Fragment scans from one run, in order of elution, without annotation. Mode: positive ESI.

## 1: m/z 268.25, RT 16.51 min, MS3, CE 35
peak,ProductMz,I
1,183.942,346
2,212.070,9999
3,252.167,629

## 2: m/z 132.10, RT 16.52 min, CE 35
peak,ProductMz,I
1,85.950,9999

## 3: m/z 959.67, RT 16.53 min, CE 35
peak,ProductMz,I
1,272.316,4809
2,381.317,4699
3,825.847,8105
4,841.493,9999
5,913.106,9564

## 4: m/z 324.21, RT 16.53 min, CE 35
peak,ProductMz,I
1,207.041,137
2,212.196,401
3,224.972,1155
4,268.253,9999
5,306.171,101
6,307.071,343

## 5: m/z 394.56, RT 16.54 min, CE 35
peak,ProductMz,I
1,132.127,1239
2,219.134,1395
3,261.850,494
4,262.728,715
5,275.036,2157
6,276.083,9999
7,277.160,2115
8,277.881,305
9,287.043,1055
10,287.690,368
11,288.299,1676
12,294.243,398
13,295.353,647
14,297.307,500
15,302.775,1013
16,304.205,836
17,305.006,462
18,318.743,659
19,320.262,650
20,330.724,624
21,336.256,2394
22,340.229,1175
23,348.287,649
24,358.151,346
25,359.216,1086
26,375.309,1172
27,376.341,2330
28,377.172,1321
29,378.163,2276

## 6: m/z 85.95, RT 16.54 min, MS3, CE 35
peak,ProductMz,I
1,58.185,1237
2,69.048,9999

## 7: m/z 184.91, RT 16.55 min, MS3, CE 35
peak,ProductMz,I
1,184.815,9999

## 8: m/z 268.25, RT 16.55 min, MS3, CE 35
peak,ProductMz,I
1,120.111,117
2,166.261,117
3,212.144,9999
4,252.110,673

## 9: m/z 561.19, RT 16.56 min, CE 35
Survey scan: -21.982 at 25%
peak,ProductMz,I
1,197.079,192
2,244.232,452
3,250.130,1648
4,301.013,497
5,340.239,8529
6,358.286,583
7,359.392,491
8,392.907,528
9,400.043,192
10,411.109,120
11,429.417,254
12,442.097,229
13,444.132,422
14,453.200,278
15,460.089,2854
16,471.342,968
17,489.270,2411
18,490.538,302
19,500.941,180
20,503.340,929
21,543.311,9999
22,544.276,205

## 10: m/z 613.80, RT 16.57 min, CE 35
peak,ProductMz,I
1,464.002,1535
2,466.280,2325
3,468.169,1633
4,473.690,1244
5,482.260,9652
6,484.359,2119
7,495.206,2612
8,498.909,3432
9,549.881,5019
10,551.056,3264
11,554.964,3769
12,555.895,1712
13,565.376,3476
14,567.530,5141
15,578.253,9999

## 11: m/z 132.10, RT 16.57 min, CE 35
peak,ProductMz,I
1,85.898,9999

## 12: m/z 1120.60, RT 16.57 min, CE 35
peak,ProductMz,I
1,357.769,4238
2,426.507,3325
3,568.107,1836
4,598.341,2644
5,923.530,1166
6,945.876,3025
7,1080.070,9999

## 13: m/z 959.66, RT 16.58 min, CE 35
peak,ProductMz,I
1,475.708,3603
2,809.838,9999
3,811.199,7489
4,812.424,2688
5,831.272,3134
6,841.603,7255
7,922.012,7040
8,923.083,6122
9,941.457,4260
10,942.317,3681

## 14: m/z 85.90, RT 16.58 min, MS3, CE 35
peak,ProductMz,I
1,68.853,9999

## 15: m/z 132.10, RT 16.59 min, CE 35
peak,ProductMz,I
1,85.935,9999

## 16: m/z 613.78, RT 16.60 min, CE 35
peak,ProductMz,I
1,335.368,2071
2,342.936,798
3,357.891,2644
4,360.829,1263
5,369.199,2074
6,373.310,3684
7,401.058,2534
8,421.126,2184
9,422.227,1494
10,442.065,2001
11,464.243,1704
12,465.548,1503
13,467.152,1432
14,468.275,623
15,478.352,2134
16,482.108,6786
17,483.091,1853
18,484.129,679
19,485.325,3689
20,495.026,9999
21,495.870,1603
22,497.343,2500
23,498.329,5444
24,514.104,972
25,524.308,971
26,538.225,1610
27,540.356,972
28,541.732,1030
29,554.968,855
30,556.045,4187
31,567.681,4975
32,574.376,1950
33,577.368,2524
34,578.007,2461
35,595.082,567
36,596.643,2939

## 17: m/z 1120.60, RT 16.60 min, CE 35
peak,ProductMz,I
1,327.837,9999
2,1004.011,5366

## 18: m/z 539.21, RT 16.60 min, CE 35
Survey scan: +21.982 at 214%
peak,ProductMz,I
1,292.007,417
2,293.358,348
3,318.073,5639
4,336.235,1157
5,341.090,213
6,421.468,158
7,422.235,1238
8,425.196,942
9,430.035,159
10,481.342,285
11,484.862,307
12,493.263,1075
13,496.304,650
14,503.070,2407
15,521.096,9999
16,521.922,499

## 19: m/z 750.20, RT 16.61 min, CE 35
peak,ProductMz,I
1,525.193,4235
2,541.576,7548
3,562.112,2937
4,563.214,9999
5,582.273,7026
6,603.762,4650
7,681.944,6093
8,693.892,3818
9,704.111,7016
10,732.435,6381

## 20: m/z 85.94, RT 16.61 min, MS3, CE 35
peak,ProductMz,I
1,68.904,9999

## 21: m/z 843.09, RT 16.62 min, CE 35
peak,ProductMz,I
1,292.250,1367
2,293.222,3017
3,356.291,3440
4,477.999,1213
5,613.524,2052
6,710.712,5097
7,723.057,5258
8,726.966,7602
9,741.590,9965
10,778.777,5082
11,824.235,6235
12,824.957,9999

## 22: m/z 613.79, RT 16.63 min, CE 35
peak,ProductMz,I
1,243.944,2198
2,335.356,1715
3,429.099,1620
4,434.921,2961
5,464.272,4348
6,465.142,3061
7,466.128,1226
8,467.240,1037
9,472.570,1468
10,481.090,2871
11,481.757,6879
12,495.129,9999
13,496.012,8881
14,498.046,7865
15,525.810,1413
16,531.784,1711
17,545.523,1614
18,556.535,3125
19,568.085,4948
20,575.785,1608
21,577.261,4138
22,578.077,8485
23,603.374,2680

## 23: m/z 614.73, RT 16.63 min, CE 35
peak,ProductMz,I
1,337.298,1647
2,347.358,9999
3,462.907,6821
4,471.314,1780
5,475.501,5292
6,483.089,6454
7,498.051,2932
8,528.859,4895
9,531.819,6572
10,556.171,6420
11,570.063,3091
12,578.021,8783
13,597.903,5366

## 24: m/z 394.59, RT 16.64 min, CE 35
peak,ProductMz,I
1,100.992,5659
2,251.170,1703
3,274.857,1001
4,276.023,9999
5,278.311,732
6,290.882,1049
7,293.360,1376
8,302.371,3845
9,305.906,1952
10,330.368,1694
11,336.273,947
12,348.089,1645
13,350.051,1113
14,353.020,1159
15,359.136,893
16,366.920,2286
17,376.225,2147
18,386.455,5087

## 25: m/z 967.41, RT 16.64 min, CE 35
peak,ProductMz,I
1,656.011,9999
2,816.090,3442
3,851.185,1180

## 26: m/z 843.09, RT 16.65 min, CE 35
peak,ProductMz,I
1,303.163,3208
2,516.557,1399
3,553.509,1776
4,567.671,4138
5,698.110,3645
6,711.043,1766
7,721.162,9999
8,727.124,9325
9,784.342,950
10,799.088,963
11,806.466,4016

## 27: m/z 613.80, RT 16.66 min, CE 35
peak,ProductMz,I
1,245.817,2990
2,303.144,6122
3,405.141,3652
4,416.157,4638
5,417.926,9999
6,440.117,1852
7,465.364,3120
8,468.241,1600
9,475.191,5024
10,482.284,4379
11,485.185,6938
12,495.046,3986
13,497.217,2484
14,512.748,2103
15,540.733,3828
16,575.162,2741
17,577.537,3029
18,596.016,3999

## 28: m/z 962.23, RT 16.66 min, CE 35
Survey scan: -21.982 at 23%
peak,ProductMz,I
1,701.577,2717
2,796.461,5146
3,832.228,8598
4,917.242,9999

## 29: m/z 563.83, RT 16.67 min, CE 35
peak,ProductMz,I
1,168.054,768
2,226.106,1452
3,336.364,768
4,337.900,1173
5,340.348,1343
6,341.160,4985
7,341.991,2746
8,377.419,566
9,395.169,1042
10,399.192,634
11,402.870,1244
12,432.115,1573
13,433.262,3847
14,435.038,1278
15,445.110,9999
16,448.310,2403
17,450.953,1109
18,461.990,1279
19,462.847,702
20,473.071,1947
21,475.237,954
22,478.312,668
23,499.114,1691
24,503.117,7011
25,504.084,929
26,504.988,3459
27,510.492,752
28,517.153,5244
29,518.070,1684
30,519.311,1767
31,521.460,1209
32,525.563,2534
33,528.149,1715
34,545.390,8393
35,546.474,6108
36,547.287,766

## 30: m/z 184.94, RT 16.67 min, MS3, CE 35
peak,ProductMz,I
1,139.088,9999
2,166.972,4345

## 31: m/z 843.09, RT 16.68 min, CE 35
peak,ProductMz,I
1,222.905,9999
2,351.664,1047
3,599.561,1417
4,635.864,2700
5,676.053,1291
6,723.940,3051
7,725.092,3427
8,749.465,1030
9,775.184,5805
10,784.792,1271
11,829.998,5405

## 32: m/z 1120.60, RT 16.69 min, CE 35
peak,ProductMz,I
1,641.798,1169
2,867.715,1304
3,1000.235,9989
4,1047.691,9999

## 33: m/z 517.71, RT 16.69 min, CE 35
peak,ProductMz,I
1,194.168,2527
2,204.115,5707
3,214.902,5703
4,249.950,9418
5,313.074,1305
6,349.961,4821
7,375.283,4069
8,381.245,1550
9,386.104,9999
10,392.398,1204
11,399.301,4228
12,402.422,1183
13,403.394,4936
14,452.894,6664
15,459.333,2185
16,472.479,5722
17,479.276,1427
18,479.964,1670
19,480.884,2406
20,481.836,8051
21,485.127,2671
22,487.202,5219
23,500.380,2649

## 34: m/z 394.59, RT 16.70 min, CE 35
peak,ProductMz,I
1,232.292,1184
2,260.099,907
3,265.176,9999
4,274.107,4692
5,275.958,4274
6,279.243,1377
7,287.341,923
8,303.827,2230
9,319.066,906
10,333.114,3069
11,337.187,2314
12,350.766,1473
13,356.214,4182
14,358.007,7485

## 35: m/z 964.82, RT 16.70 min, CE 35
peak,ProductMz,I
1,409.838,870
2,513.989,3059
3,562.027,853
4,664.651,892
5,738.928,2355
6,927.016,4260
7,946.350,9999
8,947.069,5327

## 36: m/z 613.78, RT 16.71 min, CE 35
peak,ProductMz,I
1,339.666,7104
2,467.547,9447
3,482.457,3100
4,495.273,2842
5,498.026,4970
6,509.133,8153
7,514.281,9999
8,523.334,6083
9,536.244,6044
10,556.501,7768
11,568.262,5292
12,577.625,5478

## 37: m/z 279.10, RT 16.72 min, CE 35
peak,ProductMz,I
1,103.900,502
2,115.986,1072
3,120.977,145
4,133.021,1778
5,136.045,472
6,148.026,100
7,149.965,9999
8,166.889,553
9,179.023,124
10,205.010,176
11,215.998,315
12,233.018,1470
13,243.094,113
14,260.982,1327
15,262.142,3989

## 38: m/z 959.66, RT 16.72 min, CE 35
peak,ProductMz,I
1,768.183,4069
2,813.063,2956
3,842.818,9999
4,883.619,2636

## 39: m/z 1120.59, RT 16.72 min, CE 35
peak,ProductMz,I
1,384.860,3659
2,658.762,6298
3,783.299,9999
4,1004.104,6059
5,1061.582,6098

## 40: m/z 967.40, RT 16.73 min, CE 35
peak,ProductMz,I
1,431.772,4133
2,786.358,9999
3,847.102,2145
4,852.162,900
5,906.039,9906

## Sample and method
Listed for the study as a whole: food metagenome, blank sample
Acquired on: LTQ-FT (Thermo Fisher Scientific)
This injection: food: Cheese (Parmesan); organism: food metagenome
Project: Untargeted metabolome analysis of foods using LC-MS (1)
